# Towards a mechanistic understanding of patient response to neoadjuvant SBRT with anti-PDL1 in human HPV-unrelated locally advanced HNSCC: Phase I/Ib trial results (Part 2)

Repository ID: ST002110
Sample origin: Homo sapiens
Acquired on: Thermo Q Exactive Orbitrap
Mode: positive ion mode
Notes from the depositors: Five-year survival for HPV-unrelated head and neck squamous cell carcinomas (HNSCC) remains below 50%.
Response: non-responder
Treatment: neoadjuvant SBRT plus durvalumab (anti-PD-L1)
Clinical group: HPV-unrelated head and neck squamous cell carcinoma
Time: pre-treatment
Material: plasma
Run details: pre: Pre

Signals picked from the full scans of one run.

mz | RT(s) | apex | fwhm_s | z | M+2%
844.489 | 131 | 1.6e4 | 5 | - | -
360.362 | 131 | 7.5e3 | 4 | - | -
430.378 | 132 | 2.6e4 | 2 | - | -
145.034 | 132 | 1.3e4 | 6 | - | -
147.029 | 132 | 7.5e3 | 6 | - | -
145.022 | 132 | 1.4e4 | 8 | - | -
821.493 | 132 | 1.3e4 | 6 | - | -
123.971 | 132 | 6.6e3 | 2 | - | -
794.566 | 132 | 6.3e3 | 2 | - | -
145.027 | 132 | 8.6e3 | 3 | - | -
609.287 | 134 | 4.4e4 | 2 | - | -
604.331 | 134 | 3.7e4 | 2 | - | -
281.164 | 134 | 3.3e4 | 3 | 1 | -
81.045 | 134 | 9.2e4 | 2 | - | -
113.071 | 134 | 8.6e4 | 2 | - | -
97.076 | 134 | 3.2e4 | 2 | - | -
95.060 | 134 | 2.9e4 | 2 | - | -
820.489 | 134 | 1.9e4 | 5 | - | -
431.382 | 134 | 1.0e4 | 4 | - | -
217.104 | 134 | 1.0e4 | 5 | - | -
829.553 | 134 | 8.6e3 | 5 | - | -
726.559 | 134 | 7.0e3 | 5 | - | -
145.127 | 135 | 2.0e4 | 8 | - | -
429.247 | 135 | 2.6e5 | 2 | - | -
474.305 | 135 | 2.1e5 | 2 | 1 | -
121.966 | 135 | 1.0e5 | 34 | - | -
467.203 | 135 | 5.8e4 | 2 | - | -
253.227 | 135 | 2.7e4 | 2 | - | -
144.838 | 135 | 1.9e4 | 4 | - | -
144.933 | 135 | 1.8e4 | 6 | - | -
822.499 | 135 | 1.0e4 | 7 | - | -
136.112 | 135 | 9.7e3 | 8 | - | -
359.239 | 135 | 7.5e3 | 3 | - | -
631.803 | 135 | 6.8e3 | 2 | - | -
144.941 | 135 | 1.3e4 | 10 | - | -
787.665 | 135 | 9.4e3 | 5 | - | -
145.039 | 136 | 1.1e4 | 8 | - | -
304.299 | 136 | 9.3e3 | 6 | - | -
74.096 | 137 | 9.0e4 | 7 | - | -
90.977 | 137 | 5.0e4 | 13 | - | -
129.957 | 137 | 2.3e4 | 9 | - | -
104.107 | 137 | 2.2e4 | 1 | - | -
122.096 | 137 | 1.4e4 | 2 | - | -
79.990 | 137 | 1.0e4 | 2 | - | -
221.870 | 137 | 1.0e4 | 9 | - | -
65.019 | 137 | 9.0e3 | 3 | - | -
81.045 | 137 | 1.6e5 | 1 | - | -
113.071 | 137 | 9.2e4 | 1 | - | -
171.943 | 137 | 4.8e4 | 14 | - | -
95.060 | 137 | 3.1e4 | 1 | - | -
132.003 | 137 | 1.7e4 | 8 | - | -
144.931 | 137 | 1.3e4 | 4 | - | -
148.981 | 137 | 1.1e4 | 14 | - | -
104.952 | 137 | 9.8e3 | 11 | - | -
85.084 | 137 | 6.7e3 | 5 | - | -
104.959 | 137 | 4.4e4 | 8 | - | -
145.030 | 137 | 1.6e4 | 9 | - | -
131.956 | 137 | 1.2e4 | 22 | - | -
219.872 | 137 | 7.7e3 | 2 | - | -
148.987 | 138 | 2.3e4 | 10 | - | -
173.941 | 138 | 2.1e4 | 13 | - | -
145.032 | 138 | 1.7e4 | 3 | - | -
332.331 | 138 | 9.0e3 | 11 | - | -
103.131 | 138 | 8.7e3 | 10 | - | -
637.318 | 138 | 2.3e5 | 2 | 1 | -
632.363 | 138 | 1.2e5 | 2 | 1 | -
526.292 | 138 | 2.1e4 | 4 | - | -
548.273 | 138 | 7.4e3 | 3 | - | -
143.974 | 139 | 7.1e3 | 2 | - | -
742.572 | 140 | 6.0e3 | 5 | - | -
145.034 | 141 | 1.2e4 | 5 | - | -
89.068 | 142 | 6.4e4 | 11 | - | -
166.097 | 142 | 2.0e4 | 3 | - | -
787.666 | 142 | 1.3e4 | 5 | - | -
145.023 | 142 | 1.2e4 | 13 | - | -
631.803 | 142 | 1.2e4 | 2 | - | -
144.930 | 142 | 1.1e4 | 6 | - | -
766.572 | 142 | 9.5e3 | 3 | - | -
145.040 | 142 | 8.9e3 | 4 | - | -
145.026 | 142 | 7.1e3 | 4 | - | -
764.524 | 142 | 5.5e3 | 3 | - | -
258.279 | 142 | 5.5e3 | 5 | - | -
65.019 | 142 | 5.1e3 | 2 | - | -
102.947 | 142 | 3.5e3 | 3 | - | -
502.292 | 143 | 3.2e4 | 3 | - | -
144.940 | 143 | 1.0e4 | 5 | - | -
524.274 | 143 | 9.6e3 | 6 | - | -
483.075 | 143 | 8.0e3 | 2 | - | -
146.926 | 143 | 7.3e3 | 4 | - | -
636.758 | 143 | 5.6e3 | 7 | - | -
130.159 | 143 | 5.0e3 | 5 | - | -
283.263 | 145 | 3.1e3 | 2 | - | -
665.350 | 145 | 1.7e5 | 2 | 1 | 11
660.394 | 145 | 7.8e4 | 2 | 1 | -
643.368 | 145 | 1.0e4 | 2 | - | -
102.128 | 145 | 1.0e5 | 13 | - | -
144.942 | 145 | 7.8e3 | 5 | - | -
158.964 | 145 | 6.7e3 | 3 | - | -
88.068 | 145 | 6.3e3 | 11 | - | -
160.001 | 145 | 4.2e3 | 4 | - | -
123.971 | 146 | 1.2e4 | 8 | - | -
327.250 | 146 | 8.9e3 | 3 | - | -
299.258 | 146 | 4.5e3 | 5 | - | -
65.019 | 146 | 4.2e3 | 2 | - | -
81.045 | 147 | 7.3e4 | 2 | - | -
113.071 | 147 | 5.4e4 | 2 | - | -
794.565 | 147 | 7.1e3 | 7 | - | -
104.107 | 148 | 1.5e4 | 3 | - | -
312.325 | 148 | 7.4e3 | 2 | - | -
796.524 | 148 | 6.9e3 | 3 | - | -
820.524 | 148 | 5.2e3 | 6 | - | -
219.872 | 148 | 2.9e3 | 9 | - | -
543.326 | 148 | 9.9e3 | 4 | - | -
746.603 | 148 | 4.4e3 | 6 | - | -
770.601 | 148 | 3.1e3 | 5 | - | -
807.066 | 148 | 2.9e3 | 4 | - | -
281.258 | 149 | 5.1e3 | 3 | - | -
857.585 | 149 | 3.8e3 | 19 | - | -
804.550 | 149 | 5.6e4 | 29 | - | -
542.323 | 149 | 3.6e4 | 4 | - | -
524.370 | 149 | 2.4e4 | 14 | 1 | -
835.603 | 149 | 2.1e4 | 4 | - | -
500.273 | 149 | 1.3e4 | 4 | 1 | -
564.305 | 149 | 9.2e3 | 5 | 1 | -
321.315 | 149 | 5.7e3 | 2 | - | -
281.247 | 149 | 4.0e3 | 4 | - | -
840.521 | 149 | 3.9e3 | 6 | - | -
728.559 | 149 | 3.2e3 | 4 | - | -
142.123 | 149 | 3.2e3 | 4 | - | -
510.354 | 149 | 2.5e3 | 2 | - | -
103.095 | 149 | 2.4e3 | 4 | - | -
81.045 | 150 | 6.2e4 | 2 | - | -
478.292 | 150 | 5.3e4 | 4 | 1 | 4
785.588 | 150 | 5.2e4 | 24 | - | -
118.086 | 150 | 4.7e4 | 78 | - | -
828.550 | 150 | 1.4e4 | 2 | - | -
186.981 | 150 | 1.2e4 | 35 | - | -
546.352 | 150 | 6.2e3 | 3 | - | -
140.068 | 150 | 4.7e3 | 6 | - | -
140.991 | 150 | 3.8e3 | 13 | - | -
820.617 | 150 | 2.9e3 | 4 | - | -
228.232 | 150 | 2.8e3 | 3 | - | -
282.278 | 150 | 2.4e3 | 7 | - | -
104.107 | 150 | 1.7e4 | 2 | - | -
812.670 | 150 | 1.3e4 | 8 | - | -
79.990 | 150 | 8.4e3 | 7 | - | -
796.580 | 150 | 7.6e3 | 4 | - | -
122.924 | 150 | 6.1e3 | 10 | - | -
814.626 | 150 | 5.7e3 | 11 | - | -
107.967 | 150 | 5.4e3 | 4 | - | -
744.553 | 150 | 5.4e3 | 26 | - | -
116.107 | 150 | 5.1e3 | 1 | - | -
774.598 | 150 | 4.2e3 | 15 | - | -
133.530 | 150 | 3.6e3 | 18 | - | -
818.566 | 150 | 3.4e3 | 12 | - | -
360.362 | 150 | 2.8e3 | 8 | - | -
112.021 | 151 | 3.2e3 | 2 | - | -
723.540 | 151 | 2.4e3 | 7 | - | -
467.372 | 152 | 3.3e3 | 2 | - | -
766.572 | 153 | 5.6e3 | 9 | - | -
113.017 | 153 | 5.0e3 | 6 | - | -
224.988 | 153 | 2.7e3 | 8 | - | -
70.048 | 153 | 1.3e3 | 2 | - | -
105.953 | 154 | 1.9e5 | 8 | - | -
762.591 | 154 | 2.2e4 | 24 | - | -
548.300 | 154 | 1.7e4 | 2 | 1 | -
794.605 | 154 | 1.6e4 | 16 | - | -
772.585 | 154 | 1.0e4 | 22 | - | -
468.307 | 154 | 8.9e3 | 4 | - | -
132.035 | 154 | 6.0e3 | 6 | - | -
576.331 | 154 | 5.3e3 | 2 | - | -
90.507 | 154 | 5.2e3 | 9 | - | -
733.613 | 154 | 3.8e3 | 3 | - | -
718.537 | 154 | 3.5e3 | 6 | - | -
119.089 | 154 | 3.4e3 | 14 | - | -
112.021 | 154 | 2.8e3 | 5 | - | -
282.168 | 154 | 2.7e3 | 10 | - | -
733.556 | 154 | 2.6e3 | 6 | - | -
120.102 | 154 | 2.6e3 | 11 | - | -
165.113 | 154 | 2.5e3 | 4 | - | -
490.289 | 154 | 2.4e3 | 2 | - | -
531.273 | 154 | 9.5e3 | 2 | - | -
553.255 | 154 | 5.3e3 | 2 | - | -
123.941 | 154 | 2.7e3 | 4 | - | -
751.572 | 154 | 2.6e3 | 20 | - | -
198.017 | 154 | 2.1e3 | 4 | - | -
825.557 | 154 | 2.0e3 | 6 | - | -
125.000 | 155 | 2.4e3 | 11 | - | -
773.653 | 155 | 1.6e3 | 7 | - | -
568.339 | 155 | 1.0e4 | 4 | 1 | -
732.552 | 155 | 5.2e3 | 6 | - | -
796.075 | 155 | 5.2e3 | 5 | 1 | -
112.519 | 155 | 3.2e3 | 9 | - | -
256.263 | 155 | 2.8e3 | 5 | - | -
252.174 | 155 | 2.7e3 | 20 | - | -
834.650 | 155 | 2.0e3 | 5 | - | -
94.045 | 155 | 1.8e3 | 5 | - | -
221.870 | 155 | 1.7e3 | 6 | - | -
131.956 | 155 | 1.7e3 | 3 | - | -
811.603 | 156 | 6.0e4 | 16 | 1 | -
139.988 | 156 | 5.4e4 | 78 | - | -
832.582 | 156 | 2.7e4 | 16 | - | -
785.651 | 156 | 1.9e4 | 16 | - | -
789.618 | 156 | 1.1e4 | 16 | 1 | -
228.007 | 156 | 6.9e3 | 38 | - | -
760.640 | 156 | 6.5e3 | 5 | - | -
689.558 | 156 | 6.5e3 | 11 | - | -
838.508 | 156 | 6.2e3 | 8 | - | -
742.573 | 156 | 5.5e3 | 22 | - | -
746.568 | 156 | 4.6e3 | 13 | - | -
799.668 | 156 | 4.5e3 | 9 | - | -
809.650 | 156 | 4.3e3 | 31 | - | -
522.355 | 156 | 2.8e3 | 19 | - | -
802.535 | 156 | 2.7e3 | 4 | - | -
497.342 | 156 | 2.4e3 | 7 | - | -
248.170 | 156 | 2.4e3 | 5 | - | -
834.599 | 157 | 3.2e4 | 24 | - | -
805.554 | 157 | 2.6e4 | 16 | - | -
811.666 | 157 | 2.2e4 | 16 | - | -
163.098 | 157 | 1.3e4 | 3 | - | -
138.066 | 157 | 1.3e4 | 3 | - | -
179.093 | 157 | 1.2e4 | 8 | - | -
122.071 | 157 | 1.2e4 | 3 | - | -
836.612 | 157 | 1.1e4 | 15 | 1 | -
184.073 | 157 | 1.0e4 | 7 | - | -
136.087 | 157 | 9.9e3 | 3 | - | -
207.017 | 157 | 9.6e3 | 65 | - | -
110.071 | 157 | 7.0e3 | 4 | - | -
161.082 | 157 | 6.9e3 | 3 | - | -
782.061 | 157 | 6.8e3 | 6 | 1 | -
210.128 | 157 | 6.1e3 | 42 | - | -
120.055 | 157 | 5.1e3 | 3 | - | -
735.572 | 157 | 4.6e3 | 29 | - | -
768.552 | 157 | 4.6e3 | 7 | - | -
152.082 | 157 | 4.5e3 | 3 | - | -
108.055 | 157 | 4.1e3 | 3 | - | -
148.086 | 157 | 4.1e3 | 3 | - | -
137.082 | 157 | 3.8e3 | 3 | - | -
175.098 | 157 | 3.2e3 | 3 | - | -
781.618 | 157 | 3.2e3 | 7 | - | -
798.539 | 157 | 3.2e3 | 15 | - | -
336.326 | 157 | 3.1e3 | 4 | - | -
182.022 | 157 | 3.0e3 | 21 | - | -
91.504 | 157 | 2.9e3 | 7 | - | -
807.067 | 157 | 2.9e3 | 4 | - | -
540.305 | 157 | 2.6e3 | 5 | - | -
299.258 | 157 | 2.5e3 | 5 | - | -
91.006 | 157 | 2.2e3 | 6 | - | -
108.081 | 157 | 2.0e3 | 4 | - | -
87.100 | 157 | 1.6e3 | 8 | - | -
758.569 | 157 | 3.2e5 | 16 | 1 | -
760.584 | 157 | 1.9e5 | 16 | 1 | -
810.600 | 157 | 1.1e5 | 16 | - | -
780.551 | 157 | 7.9e4 | 16 | 1 | -
111.020 | 157 | 7.9e4 | 64 | - | -
131.533 | 157 | 5.6e4 | 37 | - | -
111.519 | 157 | 4.4e4 | 36 | - | -
704.577 | 157 | 3.4e4 | 24 | - | -
813.683 | 157 | 3.3e4 | 24 | - | -
788.611 | 157 | 3.2e4 | 16 | - | -
112.018 | 157 | 3.1e4 | 41 | - | -
132.531 | 157 | 2.7e4 | 26 | - | -
731.605 | 157 | 2.1e4 | 16 | 1 | -
675.543 | 157 | 1.9e4 | 16 | 1 | -
725.556 | 157 | 1.6e4 | 17 | 1 | -
833.586 | 157 | 1.4e4 | 16 | - | -
518.323 | 157 | 1.3e4 | 6 | 1 | -
729.590 | 157 | 1.2e4 | 16 | 1 | -
600.467 | 157 | 1.1e4 | 2 | - | -
795.608 | 157 | 8.9e3 | 6 | - | -
770.566 | 157 | 6.8e3 | 4 | - | -
815.691 | 157 | 6.5e3 | 6 | - | -
138.906 | 157 | 6.3e3 | 11 | - | -
124.050 | 157 | 6.2e3 | 3 | - | -
833.649 | 157 | 5.9e3 | 13 | - | -
763.595 | 157 | 5.6e3 | 22 | - | -
753.587 | 157 | 5.5e3 | 4 | - | -
76.039 | 157 | 5.2e3 | 6 | - | -
773.587 | 157 | 5.1e3 | 21 | - | -
158.964 | 157 | 4.9e3 | 9 | - | -
139.915 | 157 | 4.8e3 | 8 | - | -
792.588 | 157 | 4.8e3 | 9 | - | -
140.011 | 157 | 4.7e3 | 19 | - | -
504.307 | 157 | 4.3e3 | 4 | - | -
790.572 | 157 | 3.8e3 | 14 | - | -
767.574 | 157 | 3.7e3 | 17 | - | -
866.538 | 157 | 3.3e3 | 12 | - | -
808.075 | 157 | 3.3e3 | 20 | - | -
256.299 | 157 | 3.2e3 | 6 | - | -
744.587 | 157 | 3.1e3 | 12 | - | -
178.990 | 157 | 3.0e3 | 7 | - | -
144.933 | 157 | 3.0e3 | 7 | - | -
706.590 | 157 | 2.9e3 | 16 | - | -
747.607 | 157 | 2.8e3 | 17 | - | -
226.951 | 157 | 2.8e3 | 10 | - | -
858.594 | 157 | 2.7e3 | 11 | - | -
797.527 | 157 | 2.6e3 | 12 | - | -
184.069 | 157 | 2.5e3 | 25 | - | -
408.248 | 157 | 2.3e3 | 3 | - | -
98.984 | 157 | 2.3e3 | 27 | - | -
151.097 | 157 | 2.0e3 | 5 | - | -
226.216 | 157 | 1.7e3 | 7 | - | -
89.115 | 157 | 1.7e3 | 7 | - | -
99.055 | 158 | 1.7e4 | 4 | - | -
98.071 | 158 | 1.3e4 | 4 | - | -
556.441 | 158 | 1.0e4 | 3 | - | -
793.557 | 158 | 6.3e3 | 8 | - | -
114.074 | 158 | 3.1e3 | 6 | - | -
754.536 | 158 | 3.0e3 | 9 | - | -
140.996 | 158 | 2.8e3 | 61 | - | -
127.086 | 158 | 2.6e3 | 11 | - | -
747.573 | 158 | 2.2e3 | 6 | - | -
723.540 | 158 | 2.2e3 | 3 | - | -
184.985 | 159 | 2.8e4 | 59 | - | -
512.415 | 159 | 1.7e4 | 2 | 1 | -
368.388 | 159 | 8.9e3 | 7 | - | -
346.308 | 159 | 8.5e3 | 3 | - | -
807.633 | 159 | 4.9e3 | 31 | - | -
103.050 | 159 | 3.8e3 | 8 | - | -
145.127 | 159 | 2.9e3 | 4 | - | -
114.016 | 159 | 2.0e3 | 6 | - | -
740.520 | 159 | 1.9e3 | 6 | - | -
81.045 | 159 | 5.6e4 | 5 | - | -
140.082 | 159 | 4.2e4 | 4 | 1 | -
468.389 | 159 | 8.6e3 | 3 | - | -
473.344 | 159 | 4.9e3 | 3 | - | -
697.524 | 159 | 3.8e3 | 9 | - | -
352.321 | 159 | 2.9e3 | 3 | - | -
771.606 | 160 | 1.5e3 | 4 | - | -
105.953 | 160 | 8.7e4 | 6 | - | -
380.337 | 160 | 2.8e4 | 2 | 1 | -
385.292 | 160 | 2.5e4 | 2 | - | -
104.107 | 160 | 2.1e4 | 3 | - | -
424.363 | 160 | 1.5e4 | 2 | - | -
363.310 | 160 | 1.2e4 | 2 | - | -
429.318 | 160 | 1.0e4 | 3 | - | -
795.573 | 160 | 9.0e3 | 4 | - | -
835.664 | 160 | 8.7e3 | 20 | - | -
757.621 | 160 | 7.6e3 | 10 | - | -
856.582 | 160 | 7.0e3 | 16 | - | -
228.232 | 160 | 4.6e3 | 3 | - | -
794.060 | 160 | 4.5e3 | 22 | - | -
770.061 | 160 | 3.3e3 | 6 | - | -
727.570 | 160 | 3.2e3 | 17 | - | -
112.896 | 160 | 3.0e3 | 7 | - | -
864.520 | 160 | 2.9e3 | 14 | - | -
818.603 | 160 | 2.9e3 | 14 | - | -
718.537 | 160 | 2.7e3 | 10 | - | -
821.587 | 160 | 2.5e3 | 8 | - | -
401.265 | 160 | 2.3e3 | 4 | - | -
225.196 | 160 | 2.2e3 | 9 | - | -
133.033 | 160 | 2.1e3 | 8 | - | -
820.618 | 160 | 2.1e3 | 4 | - | -
341.266 | 161 | 3.1e4 | 2 | - | -
336.310 | 161 | 1.8e4 | 2 | - | -
319.284 | 161 | 1.3e4 | 2 | - | -
84.057 | 161 | 1.2e4 | 2 | - | -
123.941 | 161 | 2.6e3 | 4 | - | -
745.557 | 161 | 2.0e3 | 7 | - | -
407.748 | 161 | 1.9e3 | 6 | - | -
148.935 | 161 | 2.4e3 | 7 | - | -
137.025 | 162 | 1.8e3 | 3 | - | -
798.597 | 162 | 1.8e3 | 4 | - | -
90.091 | 162 | 1.4e3 | 4 | - | -
173.941 | 162 | 1.3e3 | 3 | - | -
568.339 | 162 | 6.5e4 | 3 | 1 | 8
544.339 | 162 | 3.1e4 | 4 | 1 | -
590.321 | 162 | 1.5e4 | 3 | 1 | -
399.308 | 162 | 1.1e4 | 7 | - | -
217.979 | 162 | 9.1e3 | 37 | - | -
566.322 | 162 | 7.9e3 | 4 | - | -
494.323 | 162 | 6.6e3 | 7 | - | -
157.988 | 162 | 5.1e3 | 31 | - | -
820.524 | 162 | 4.2e3 | 9 | - | -
816.587 | 162 | 3.4e3 | 13 | - | -
795.068 | 162 | 3.2e3 | 23 | - | -
717.590 | 162 | 2.7e3 | 25 | - | -
483.408 | 162 | 2.7e3 | 8 | - | -
771.068 | 162 | 2.5e3 | 8 | - | -
326.378 | 162 | 2.4e3 | 21 | - | -
305.303 | 162 | 2.4e3 | 8 | - | -
454.163 | 162 | 2.3e3 | 7 | - | -
527.434 | 162 | 2.2e3 | 3 | - | -
254.248 | 162 | 2.1e3 | 3 | - | -
781.616 | 162 | 2.0e3 | 10 | - | -
86.060 | 162 | 1.9e3 | 3 | - | -
185.988 | 162 | 1.6e3 | 7 | - | -
81.045 | 163 | 5.5e4 | 3 | - | -
113.071 | 163 | 4.3e4 | 3 | - | -
84.044 | 163 | 3.7e3 | 8 | - | -
176.953 | 163 | 4.6e3 | 23 | - | -
429.372 | 163 | 3.1e3 | 5 | - | -
750.541 | 163 | 2.4e3 | 7 | - | -
182.018 | 163 | 2.2e3 | 18 | - | -
226.951 | 163 | 1.6e3 | 4 | - | -
285.334 | 163 | 1.6e3 | 6 | - | -
743.576 | 164 | 2.9e3 | 9 | - | -
400.311 | 164 | 2.5e3 | 7 | - | -
84.057 | 164 | 1.5e4 | 5 | - | -
614.483 | 164 | 3.4e3 | 8 | - | -
